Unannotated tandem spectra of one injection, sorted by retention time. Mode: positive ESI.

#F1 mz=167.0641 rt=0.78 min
strong (>30%): 167.067
medium (5-30%): 84.959 162.003 121.053

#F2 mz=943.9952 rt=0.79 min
strong (>30%): 943.998
medium (5-30%): 572.911 790.986 366.141 826.898 675.978 354.880 457.135
weak (<5%): 790.003 442.267

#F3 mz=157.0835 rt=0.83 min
strong (>30%): 157.084
weak (<5%): 106.986 97.070 111.079

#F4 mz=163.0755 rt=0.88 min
strong (>30%): 163.073
medium (5-30%): 105.036 92.053 127.058 131.042 105.017

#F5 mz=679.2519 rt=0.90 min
strong (>30%): 365.134 337.104
medium (5-30%): 366.132 365.050 338.095

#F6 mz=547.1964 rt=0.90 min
strong (>30%): 337.104
medium (5-30%): 338.105 233.082

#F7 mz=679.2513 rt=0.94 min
strong (>30%): 365.133 337.101
medium (5-30%): 366.136 338.106 365.064

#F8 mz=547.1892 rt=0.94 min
strong (>30%): 337.103
medium (5-30%): 338.109 233.081

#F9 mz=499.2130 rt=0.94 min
strong (>30%): 365.136 366.142
medium (5-30%): 366.065 385.170 367.122 365.031 430.060 413.239 196.059 283.028

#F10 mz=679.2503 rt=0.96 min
strong (>30%): 365.135 337.103
medium (5-30%): 366.135 338.112

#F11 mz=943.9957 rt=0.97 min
strong (>30%): 943.993
medium (5-30%): 881.100 433.952 890.812
weak (<5%): 766.745 489.918 507.124 628.282 741.456 522.826

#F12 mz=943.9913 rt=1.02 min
strong (>30%): 943.990
medium (5-30%): 941.070 511.205 370.065 577.894 506.991 412.972
weak (<5%): 341.941 900.200 834.937

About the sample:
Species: Homo sapiens
Acquired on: maXis
Preparation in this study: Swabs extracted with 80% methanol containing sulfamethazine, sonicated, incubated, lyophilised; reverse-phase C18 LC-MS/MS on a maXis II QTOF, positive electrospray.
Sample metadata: method: reverse phase C18, positive ESI, maXis II; extract: 80% methanol; clinical group: deceased; treatment: decomposition of donor body outdoors; material: skin swab
Project: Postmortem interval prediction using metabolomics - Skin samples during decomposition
